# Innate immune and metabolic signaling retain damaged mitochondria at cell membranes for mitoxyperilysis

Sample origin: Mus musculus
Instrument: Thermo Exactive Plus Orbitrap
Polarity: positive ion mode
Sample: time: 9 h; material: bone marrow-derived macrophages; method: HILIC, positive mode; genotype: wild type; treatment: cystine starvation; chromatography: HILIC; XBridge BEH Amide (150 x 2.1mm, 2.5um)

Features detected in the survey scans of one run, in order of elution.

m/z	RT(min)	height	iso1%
298.1363	20.45	1.2e6	11
262.1753	20.45	6.9e5	-
554.1675	20.45	4.4e5	-
205.1180	20.45	4.3e5	-
75.0997	20.45	3.4e5	-
222.0287	20.45	3.4e5	-
389.1201	20.45	3.0e5	-
260.1710	20.49	1.6e6	9
572.6755	20.49	1.0e6	80
204.0863	20.49	5.8e5	-
138.0548	20.49	4.8e5	-
271.1519	20.49	4.3e5	-
541.2975	20.49	4.3e5	-
858.5077	20.49	4.2e5	116
222.0967	20.49	3.2e5	-
185.0702	20.49	2.5e5	-
140.0018	20.52	2.3e6	5
708.2528	20.52	2.1e6	29
98.9752	20.52	1.1e6	-
158.0123	20.52	7.6e5	-
181.0282	20.52	4.9e5	-
180.9782	20.52	4.5e5	-
546.2023	20.52	4.0e5	21
262.9807	20.52	3.9e5	-
350.6710	20.52	2.5e5	-
665.6665	20.56	3.6e5	108
261.0872	20.56	2.3e5	-
289.1861	20.56	2.3e5	-
268.1372	20.60	1.5e6	-
247.1526	20.60	1.1e6	-
367.1380	20.60	6.7e5	12
429.2209	20.60	6.4e5	15
511.6857	20.60	6.1e5	-
274.0123	20.60	2.7e5	-
124.9997	20.60	2.5e5	-
272.0168	20.64	7.6e5	-
153.9787	20.64	5.2e5	-
215.0110	20.64	4.0e5	-
298.0128	20.64	2.8e5	-
111.9843	20.64	2.7e5	-
132.9581	20.64	2.4e5	-
173.9846	20.68	1.9e6	-
272.1709	20.68	1.5e6	12
348.0692	20.68	5.5e5	-
372.2229	20.68	3.7e5	-
193.9297	20.68	2.5e5	-
198.0039	20.68	2.4e5	-
359.1234	20.68	2.3e5	-
297.1523	20.72	1.1e6	12
256.1260	20.72	6.3e5	-
364.0641	20.72	3.3e5	-
444.0305	20.72	2.4e5	-
375.2226	20.76	2.1e6	-
345.0770	20.76	7.9e5	15
290.1450	20.76	5.0e5	-
226.1157	20.76	5.0e5	-
188.1153	20.76	4.8e5	-
187.1075	20.80	4.9e5	-
383.2138	20.80	2.9e5	-
132.0766	20.80	2.4e5	-
484.2756	20.84	1.1e6	20
129.1021	20.84	9.8e5	8
147.1126	20.84	7.3e5	-
242.6412	20.84	5.6e5	-
84.0807	20.84	4.4e5	-
200.1391	20.88	8.2e5	12
219.1468	20.88	5.0e5	-
366.1383	20.88	4.9e5	-
428.0356	20.88	3.7e5	-
425.2057	20.88	2.8e5	-
262.1130	20.88	2.4e5	-
142.1225	20.92	1.0e6	-
170.1286	20.92	3.7e5	-
244.1649	20.96	1.1e6	12
454.2022	21.00	3.2e6	19
476.1842	21.00	8.4e5	-
346.2074	21.00	6.6e5	-
283.1368	21.00	6.6e5	-
796.9037	21.00	4.6e5	93
196.9506	21.04	5.5e5	-
173.9846	21.08	2.3e6	-
153.9788	21.08	5.8e5	-
566.9208	21.08	5.4e5	40
278.9530	21.08	4.7e5	-
215.0110	21.08	4.2e5	-
111.9843	21.08	3.4e5	-
525.8947	21.08	3.3e5	42
143.1178	21.08	2.9e5	-
872.1141	21.08	2.8e5	84
195.0052	21.08	2.4e5	-
114.9474	21.08	2.2e5	-
440.1864	21.12	8.1e5	15
829.0946	21.12	6.5e5	107
196.0037	21.12	3.0e5	-
132.9581	21.20	2.9e5	-
193.9298	21.20	2.5e5	-
124.0868	21.24	2.8e5	-
312.1769	21.32	6.4e5	16
792.0736	21.32	5.4e5	-
791.9067	21.32	3.7e5	134
